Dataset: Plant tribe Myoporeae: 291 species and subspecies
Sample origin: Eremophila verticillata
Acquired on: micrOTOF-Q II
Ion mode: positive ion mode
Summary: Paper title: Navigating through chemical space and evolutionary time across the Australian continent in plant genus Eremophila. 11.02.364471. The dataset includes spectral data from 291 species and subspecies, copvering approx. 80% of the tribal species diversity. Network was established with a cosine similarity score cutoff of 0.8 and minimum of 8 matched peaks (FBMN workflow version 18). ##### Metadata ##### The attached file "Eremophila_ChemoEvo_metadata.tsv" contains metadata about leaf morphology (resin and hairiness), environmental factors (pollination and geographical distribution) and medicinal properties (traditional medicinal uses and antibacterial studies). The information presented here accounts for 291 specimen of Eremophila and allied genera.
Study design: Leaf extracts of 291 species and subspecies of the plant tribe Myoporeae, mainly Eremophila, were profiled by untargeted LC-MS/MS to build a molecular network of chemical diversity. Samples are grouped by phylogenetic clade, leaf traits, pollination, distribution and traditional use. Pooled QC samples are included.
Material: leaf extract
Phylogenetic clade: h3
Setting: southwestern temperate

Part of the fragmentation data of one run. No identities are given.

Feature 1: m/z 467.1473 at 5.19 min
S (30-100%) at m/z 105.034 165.055.
M (5-30%) at m/z 69.031 81.071 85.028 91.052 97.028 106.036 109.065 119.050 123.043 127.040 137.059 145.048 147.046 166.060 183.064 287.092 303.048 304.052.
W (0-5%) at m/z 77.037 79.054 81.033 87.043 95.046 115.038 251.069 287.136 305.060 305.099 467.152.

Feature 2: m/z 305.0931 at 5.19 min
S (30-100%) at m/z 105.034.
M (5-30%) at m/z 77.038 79.055 81.070 91.054 95.048 106.037 109.067 119.049 123.044 137.060 165.054.
W (0-5%) at m/z 65.037 67.053 69.035 81.034 82.071 92.056 138.066 147.046 166.056.

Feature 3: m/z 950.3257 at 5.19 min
S (30-100%) at m/z 287.091 305.101.
M (5-30%) at m/z 105.033 147.046 288.095 306.105 467.146 468.158 484.183 485.168.
W (0-5%) at m/z 183.078 307.119 431.122 485.235 486.129 486.191 779.754.

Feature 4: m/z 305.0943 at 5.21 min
S (30-100%) at m/z 105.034.
M (5-30%) at m/z 77.038 79.055 81.070 91.056 95.048 106.036 109.065 119.049 123.044 137.059 165.053.
W (0-5%) at m/z 69.035 81.032 92.057 93.069 107.049 138.064 147.046.

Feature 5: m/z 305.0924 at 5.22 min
S (30-100%) at m/z 105.034.
M (5-30%) at m/z 77.040 79.054 81.069 91.053 95.050 106.036 109.065 119.050 123.041 137.060 165.057.
W (0-5%) at m/z 69.033 81.032 82.072 92.055 107.047 110.069 120.052 124.047 138.066 147.043.

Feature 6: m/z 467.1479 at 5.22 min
S (30-100%) at m/z 105.034 137.060 165.055 303.051.
M (5-30%) at m/z 81.069 85.027 91.053 97.028 106.037 109.063 119.051 123.044 127.041 145.051 147.043 166.063 183.066 287.090 304.053.
W (0-5%) at m/z 67.054 69.037 71.048 77.035 79.054 81.036 87.046 95.049 107.048 109.031 120.050 135.048 138.062 167.079 288.093 305.110 467.144.

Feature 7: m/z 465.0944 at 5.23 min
S (30-100%) at m/z 105.034 137.060 165.055 303.049.
M (5-30%) at m/z 69.033 77.038 81.032 81.070 85.029 91.054 97.026 106.036 109.065 119.049 123.045 127.038 145.049 147.044 183.067 287.096 304.049.
W (0-5%) at m/z 79.054 87.045 93.067 99.044 107.046 109.028 115.039 135.043 149.101 166.056 251.067 385.776.

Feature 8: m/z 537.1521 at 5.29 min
S (30-100%) at m/z 163.040.
M (5-30%) at m/z 164.044 177.056 307.087 325.096.
W (0-5%) at m/z 125.022 181.052 195.064 308.082 326.103 355.083.

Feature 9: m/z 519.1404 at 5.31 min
S (30-100%) at m/z 163.039.
M (5-30%) at m/z 164.048 177.053 181.059 279.085 295.131 307.080 311.091 325.097 339.087 381.097.

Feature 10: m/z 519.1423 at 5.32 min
S (30-100%) at m/z 163.041.
M (5-30%) at m/z 85.033 164.042 177.055 178.056 181.049 195.070 307.098 321.080 325.090.

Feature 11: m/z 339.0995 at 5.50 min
S (30-100%) at m/z 177.054.
M (5-30%) at m/z 69.036 145.032 163.036 178.061.

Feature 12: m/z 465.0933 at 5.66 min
S (30-100%) at m/z 303.048.
M (5-30%) at m/z 85.028 109.023 127.045 304.056.
W (0-5%) at m/z 69.032 97.024 98.030 163.041 365.231.

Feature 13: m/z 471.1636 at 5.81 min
S (30-100%) at m/z 85.029 163.038.
M (5-30%) at m/z 71.048 129.053 147.064 164.042 325.093.
W (0-5%) at m/z 97.031.

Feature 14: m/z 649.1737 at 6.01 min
S (30-100%) at m/z 163.039.
M (5-30%) at m/z 85.027 164.042 181.057 307.098 325.088 533.062.
W (0-5%) at m/z 71.052 215.082 248.069 307.071 325.217 327.099 647.186.

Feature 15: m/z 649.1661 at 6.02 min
S (30-100%) at m/z 163.039.
M (5-30%) at m/z 164.045 181.051 307.076 325.090 533.136.
W (0-5%) at m/z 85.026 129.052 145.024 215.053 319.182 324.988 326.094.

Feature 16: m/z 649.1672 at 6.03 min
S (30-100%) at m/z 163.038.
M (5-30%) at m/z 85.029 164.044 181.052 325.091.
W (0-5%) at m/z 111.052 166.069 215.048 307.078 326.101 326.166 533.074.

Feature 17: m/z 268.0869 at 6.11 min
S (30-100%) at m/z 105.033 240.100.
M (5-30%) at m/z 77.039 93.071 106.036 134.062 135.063 146.059 162.053 163.063.
W (0-5%) at m/z 129.063.

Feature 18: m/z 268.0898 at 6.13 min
S (30-100%) at m/z 105.033.
M (5-30%) at m/z 69.075 77.037 79.054 81.032 83.099 93.070 106.037 121.061 134.059 146.066 147.072 162.051 163.061 223.095 240.102 240.139.
W (0-5%) at m/z 85.029 134.115.

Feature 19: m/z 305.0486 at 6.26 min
S (30-100%) at m/z 105.033.
M (5-30%) at m/z 77.040 93.073 106.036 119.047.
W (0-5%) at m/z 91.054 105.847 147.044 169.144.

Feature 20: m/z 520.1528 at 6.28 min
S (30-100%) at m/z 105.033 305.059.
M (5-30%) at m/z 106.035 123.052 147.042 163.037 165.055 165.085 183.019 185.032 201.033 305.278 306.061 307.057.
W (0-5%) at m/z 91.053 249.106.

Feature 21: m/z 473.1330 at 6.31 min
S (30-100%) at m/z 163.039.
M (5-30%) at m/z 85.027 131.049 149.062 164.041 283.094 307.081 311.101 325.090.
W (0-5%) at m/z 71.049 103.033 123.041 127.035 133.048 135.039 150.060 153.094 181.053 255.097 308.086.

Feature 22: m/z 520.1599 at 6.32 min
S (30-100%) at m/z 105.033 305.058.
M (5-30%) at m/z 91.054 106.039 109.027 114.995 137.060 145.043 147.044 157.034 163.043 164.040 165.056 166.057 183.018 184.028 288.061 305.145 306.065 307.064 316.101.
W (0-5%) at m/z 325.076.

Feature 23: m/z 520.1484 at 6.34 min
S (30-100%) at m/z 105.033 305.057.
M (5-30%) at m/z 106.037 165.056 183.019 185.018 201.034 287.044 306.057 307.056.
W (0-5%) at m/z 77.038 114.994 115.022 116.994 123.045 145.047 147.049 163.038 166.054 171.149 177.052 201.072 244.072 249.076 267.080 325.061.

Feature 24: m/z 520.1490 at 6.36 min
S (30-100%) at m/z 105.033 305.054.
M (5-30%) at m/z 114.991 165.054 183.023 267.080 287.052 306.054 307.056.
W (0-5%) at m/z 85.026 106.041 111.056 119.044 127.039 147.044 163.043 185.024 221.055 249.075 309.094.

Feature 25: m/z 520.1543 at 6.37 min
S (30-100%) at m/z 105.035 305.054.
M (5-30%) at m/z 119.050 145.045 147.042 165.055 183.022 201.033 219.038 306.053 307.064.
W (0-5%) at m/z 53.051 105.084 106.036 185.015 267.087 504.612 513.776.

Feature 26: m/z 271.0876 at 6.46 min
S (30-100%) at m/z 91.054 93.070 103.054 105.034 121.065.
M (5-30%) at m/z 77.038 79.054 95.047 104.056 122.066 131.050 149.061.
W (0-5%) at m/z 78.041 80.064 81.034 92.058 94.074 105.095 106.036 106.070 141.062 185.099.

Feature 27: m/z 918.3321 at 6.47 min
S (30-100%) at m/z 253.085 271.096 433.150 468.185.
M (5-30%) at m/z 149.060 254.088 272.097 415.138 434.156 469.188.
W (0-5%) at m/z 121.066 131.049 435.146 470.188.

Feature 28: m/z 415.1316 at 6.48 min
S (30-100%) at m/z 105.034 131.050.
M (5-30%) at m/z 93.069 106.037 121.063 127.040 149.059 253.085 293.104.
W (0-5%) at m/z 81.034 85.028 91.052 95.050 103.054 132.054 169.119 173.054 254.124 294.099 323.069.

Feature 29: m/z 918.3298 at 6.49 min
S (30-100%) at m/z 271.097 433.148 468.187.
M (5-30%) at m/z 149.061 253.085 272.100 415.139 434.150 469.187.
W (0-5%) at m/z 103.054 131.051 150.063 254.090 416.134 435.161 470.194.

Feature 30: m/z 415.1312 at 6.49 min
S (30-100%) at m/z 105.033 131.049.
M (5-30%) at m/z 77.040 93.071 106.038 121.064 127.040 132.055 149.059 253.086 293.089.
W (0-5%) at m/z 54.043 69.032 81.032 85.026 95.049 97.033 129.075 131.109 133.076 173.054 271.081 293.120 293.248 294.105.

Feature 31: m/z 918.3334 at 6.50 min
S (30-100%) at m/z 271.096 433.148 468.185.
M (5-30%) at m/z 131.048 149.059 253.085 272.098 415.138 434.153 469.187.
W (0-5%) at m/z 121.064 254.096 470.207.

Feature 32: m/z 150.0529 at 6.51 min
S (30-100%) at m/z 77.038 91.055.
M (5-30%) at m/z 65.039 78.045 79.055 81.034 93.069 95.047 103.055 105.045.
W (0-5%) at m/z 53.038 67.053 92.057 94.071 119.043.

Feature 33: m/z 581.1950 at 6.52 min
S (30-100%) at m/z 131.050 149.062 253.084.
M (5-30%) at m/z 105.035 127.039 132.050 150.066 173.050 254.092 293.103.
W (0-5%) at m/z 69.033 85.045 93.071 103.053 133.048 173.095 175.062 183.094 191.053 251.107 276.089 293.208 295.101 311.119.

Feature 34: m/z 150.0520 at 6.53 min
S (30-100%) at m/z 77.039 91.055.
M (5-30%) at m/z 65.039 78.042 79.052 81.033 92.058 93.069 95.050 103.056 105.042.
W (0-5%) at m/z 53.039 64.959 94.071 96.052 104.062 121.063.

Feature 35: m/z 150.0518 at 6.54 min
S (30-100%) at m/z 77.038 91.055.
M (5-30%) at m/z 78.043 79.053 92.061 93.072 95.047 103.055.
W (0-5%) at m/z 65.038 81.033 94.074 105.044 119.049 121.062.

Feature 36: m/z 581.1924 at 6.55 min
S (30-100%) at m/z 131.050.
M (5-30%) at m/z 105.033 121.065 127.038 132.052 149.060 150.062 173.047 191.056 253.087 254.087 293.099.
W (0-5%) at m/z 99.045 145.046 147.043 211.073 311.117.

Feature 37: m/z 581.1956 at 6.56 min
S (30-100%) at m/z 131.049 149.060 253.084.
M (5-30%) at m/z 105.035 127.037 132.051 150.063 173.042 293.105.
W (0-5%) at m/z 69.033 93.070 94.078 121.065 130.886 133.058 145.047 191.057 251.107 254.092 311.125.

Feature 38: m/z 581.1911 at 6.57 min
S (30-100%) at m/z 131.050 149.060 253.086.
M (5-30%) at m/z 105.035 132.055 150.065 173.044 191.055 254.090 293.104 311.115.
W (0-5%) at m/z 81.034 93.074 99.045 103.055 109.023 121.070 127.039 133.067 235.112 294.095.

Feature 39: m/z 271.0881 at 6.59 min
S (30-100%) at m/z 77.038 91.054 93.070 103.054 105.033 121.065.
M (5-30%) at m/z 79.054 94.073 95.050 104.056 106.038 122.067 131.050 149.061.
W (0-5%) at m/z 78.042 81.032 92.056 123.043.

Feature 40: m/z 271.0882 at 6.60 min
S (30-100%) at m/z 77.038 91.054 93.070 103.055 105.035 121.065.
M (5-30%) at m/z 79.053 104.057 122.068 131.050 149.059.
W (0-5%) at m/z 81.032 92.058 94.074 95.049 123.038.
